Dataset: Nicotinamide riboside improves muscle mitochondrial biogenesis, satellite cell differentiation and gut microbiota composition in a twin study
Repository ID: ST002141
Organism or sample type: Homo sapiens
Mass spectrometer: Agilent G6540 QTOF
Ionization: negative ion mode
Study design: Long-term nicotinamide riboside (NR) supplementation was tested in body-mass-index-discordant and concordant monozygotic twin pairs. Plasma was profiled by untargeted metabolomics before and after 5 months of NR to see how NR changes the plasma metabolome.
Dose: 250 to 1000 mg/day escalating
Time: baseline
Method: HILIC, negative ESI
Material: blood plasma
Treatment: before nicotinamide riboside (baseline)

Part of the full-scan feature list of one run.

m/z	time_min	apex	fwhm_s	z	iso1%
538.997	3.91	1.2e3	32	-	-
781.008	3.91	1.1e3	9	-	-
632.999	3.91	1.1e3	57	-	-
522.995	3.91	1.1e3	9	-	-
497.001	3.91	1.0e3	21	-	-
434.991	3.91	1.0e3	6	-	-
424.992	3.91	8.9e2	21	-	-
428.996	3.91	8.8e2	14	-	-
340.996	3.91	8.7e2	7	-	-
540.991	3.91	8.7e2	7	-	-
414.996	3.92	1.3e3	18	-	-
484.995	3.92	1.1e3	9	-	-
496.992	3.92	9.6e2	13	-	-
644.999	3.92	9.0e2	22	-	-
420.997	3.93	1.2e3	23	-	-
699.003	3.93	1.1e3	29	-	-
336.991	3.93	1.1e3	15	-	-
370.996	3.93	1.1e3	26	-	-
316.989	3.93	1.0e3	3	-	-
664.999	3.93	9.8e2	17	-	-
444.987	3.93	9.7e2	7	-	-
679.001	3.93	9.6e2	15	-	-
479.000	3.93	9.5e2	7	-	-
130.992	3.93	9.1e2	65	-	-
226.996	3.94	1.2e3	43	-	-
418.991	3.94	1.2e3	19	-	-
242.988	3.94	9.9e2	19	-	-
686.999	3.94	9.4e2	14	-	-
494.999	3.94	8.7e2	9	-	-
621.003	3.94	8.5e2	5	-	-
573.000	3.95	1.0e3	7	-	-
516.999	3.96	1.1e3	9	-	-
584.995	3.96	1.1e3	12	-	-
743.001	3.96	1.0e3	5	-	-
737.003	3.96	9.8e2	67	-	-
761.002	3.96	9.8e2	45	-	-
847.000	3.96	8.4e2	21	-	-
500.995	3.97	1.3e3	24	-	-
723.004	3.97	1.1e3	24	-	-
504.995	3.97	8.9e2	5	-	-
254.987	3.97	8.2e2	12	-	-
386.992	3.98	1.2e3	17	-	-
508.995	3.98	9.8e2	9	-	-
630.997	3.98	9.3e2	10	-	-
503.002	3.98	8.6e2	6	-	-
438.994	3.99	1.1e3	37	-	-
510.998	3.99	1.1e3	13	-	-
570.996	3.99	1.0e3	11	-	-
481.003	3.99	9.7e2	6	-	-
485.001	3.99	9.7e2	6	-	-
372.995	3.99	8.9e2	7	-	-
362.996	3.99	8.6e2	6	-	-
789.003	3.99	8.3e2	33	-	-
434.998	4.00	1.1e3	36	-	-
388.996	4.00	1.1e3	6	-	-
430.995	4.00	9.5e2	10	-	-
348.995	4.01	1.1e3	13	-	-
378.994	4.01	9.6e2	33	-	-
600.996	4.01	9.6e2	26	-	-
763.003	4.01	9.2e2	21	-	-
877.002	4.01	9.2e2	23	-	-
747.010	4.01	8.5e2	21	-	-
402.999	4.02	1.2e3	6	-	-
494.992	4.02	1.0e3	13	-	-
367.000	4.02	9.7e2	6	-	-
693.006	4.02	8.5e2	6	-	-
482.997	4.03	1.2e3	21	-	-
579.000	4.03	1.1e3	61	-	-
650.993	4.03	1.0e3	7	-	-
682.998	4.03	9.7e2	7	-	-
588.999	4.03	9.1e2	32	-	-
610.997	4.03	8.6e2	24	-	-
829.005	4.03	8.4e2	57	-	-
492.996	4.03	8.4e2	20	-	-
817.005	4.03	8.2e2	9	-	-
617.000	4.04	1.3e3	7	-	-
474.996	4.04	1.1e3	13	-	-
749.001	4.04	9.5e2	20	-	-
639.000	4.04	9.4e2	18	-	-
909.005	4.04	9.4e2	15	-	-
334.988	4.04	9.2e2	9	-	-
827.008	4.04	8.7e2	12	-	-
849.000	4.04	8.2e2	15	-	-
598.998	4.05	1.2e3	7	-	-
472.999	4.05	1.1e3	31	-	-
506.996	4.05	1.1e3	21	-	-
549.001	4.05	1.1e3	23	-	-
637.001	4.05	1.1e3	46	-	-
360.995	4.05	1.1e3	26	-	-
753.003	4.05	1.0e3	56	-	-
398.992	4.05	1.0e3	6	-	-
713.002	4.05	1.0e3	41	-	-
574.998	4.05	9.7e2	17	-	-
290.989	4.05	9.5e2	7	-	-
320.998	4.05	9.4e2	7	-	-
694.988	4.05	9.4e2	10	-	-
867.006	4.05	9.3e2	32	-	-
640.996	4.05	8.9e2	12	-	-
278.987	4.05	8.7e2	8	-	-
839.010	4.05	8.5e2	14	-	-
480.990	4.06	1.3e3	4	-	-
446.993	4.06	8.6e2	4	-	-
623.002	4.06	8.2e2	6	-	-
300.993	4.07	1.2e3	75	-	-
338.992	4.07	1.0e3	7	-	-
340.997	4.07	1.0e3	11	-	-
701.004	4.07	1.0e3	4	-	-
544.995	4.08	1.3e3	22	-	-
566.995	4.08	1.1e3	20	-	-
348.991	4.08	9.5e2	4	-	-
729.003	4.08	9.3e2	21	-	-
879.003	4.08	8.7e2	18	-	-
709.008	4.08	8.5e2	32	-	-
602.998	4.09	1.1e3	51	-	-
437.000	4.09	1.0e3	9	-	-
464.998	4.09	1.0e3	12	-	-
787.005	4.09	9.8e2	28	-	-
570.995	4.09	8.9e2	32	-	-
813.004	4.09	8.6e2	31	-	-
118.993	4.09	8.3e2	57	-	-
388.994	4.10	9.2e2	5	-	-
795.000	4.10	8.7e2	23	-	-
448.998	4.11	1.2e3	37	-	-
522.997	4.11	1.1e3	36	-	-
597.004	4.11	9.4e2	5	-	-
777.008	4.11	9.3e2	16	-	-
845.004	4.11	8.2e2	18	-	-
384.996	4.12	1.1e3	11	-	-
560.994	4.12	1.1e3	22	-	-
711.002	4.12	1.0e3	39	-	-
616.991	4.12	9.5e2	3	-	-
626.996	4.12	8.8e2	9	-	-
653.002	4.12	8.7e2	41	-	-
554.994	4.12	8.3e2	7	-	-
563.001	4.13	1.1e3	9	-	-
624.998	4.13	1.1e3	39	-	-
697.006	4.13	9.8e2	17	-	-
769.008	4.13	9.6e2	32	-	-
619.007	4.13	9.6e2	15	-	-
707.004	4.13	9.4e2	26	-	-
719.009	4.13	9.1e2	18	-	-
236.982	4.13	9.1e2	37	-	-
508.998	4.13	9.0e2	18	-	-
751.006	4.13	9.0e2	39	-	-
687.002	4.13	8.9e2	14	-	-
843.006	4.13	8.6e2	35	-	-
431.001	4.13	8.6e2	6	-	-
801.001	4.13	8.2e2	32	-	-
230.988	4.15	1.3e3	34	-	-
550.997	4.15	1.2e3	60	-	-
631.002	4.15	1.1e3	39	-	-
558.997	4.15	1.1e3	23	-	-
476.995	4.15	1.1e3	38	-	-
480.998	4.15	1.1e3	5	-	-
352.994	4.15	1.0e3	15	-	-
529.000	4.15	1.0e3	14	-	-
473.002	4.15	9.9e2	4	-	-
511.001	4.15	9.7e2	4	-	-
619.001	4.15	9.5e2	55	-	-
729.012	4.15	9.3e2	5	-	-
767.013	4.15	8.9e2	3	-	-
386.989	4.15	8.5e2	3	-	-
673.006	4.15	8.2e2	8	-	-
400.997	4.16	1.2e3	4	-	-
380.993	4.16	1.1e3	32	-	-
635.003	4.16	1.1e3	17	-	-
615.001	4.16	1.1e3	40	-	-
552.999	4.16	1.0e3	26	-	-
701.008	4.16	1.0e3	7	-	-
557.004	4.16	1.0e3	6	-	-
362.988	4.16	9.5e2	6	-	-
817.006	4.16	8.5e2	3	-	-
672.999	4.16	8.4e2	26	-	-
825.001	4.16	8.2e2	31	-	-
488.997	4.17	1.2e3	8	-	-
703.003	4.17	1.1e3	15	-	-
700.997	4.17	1.0e3	6	-	-
676.999	4.17	9.7e2	48	-	-
692.996	4.17	9.7e2	13	-	-
765.005	4.17	9.4e2	30	-	-
678.998	4.17	9.2e2	6	-	-
991.010	4.17	9.1e2	15	-	-
659.002	4.17	8.9e2	34	-	-
330.985	4.17	8.6e2	9	-	-
871.019	4.17	8.5e2	7	-	-
556.998	4.17	8.5e2	4	-	-
903.010	4.17	8.2e2	6	-	-
302.991	4.18	1.2e3	23	-	-
515.000	4.18	1.2e3	33	-	-
318.992	4.18	1.1e3	10	-	-
496.995	4.18	1.1e3	6	-	-
512.997	4.18	1.1e3	33	-	-
775.013	4.18	1.0e3	5	-	-
455.011	4.18	1.0e3	4	-	-
342.988	4.18	9.4e2	15	-	-
364.997	4.18	8.4e2	12	-	-
499.002	4.19	1.3e3	9	-	-
338.995	4.19	1.1e3	21	-	-
655.000	4.19	1.1e3	5	-	-
444.992	4.19	1.1e3	19	-	-
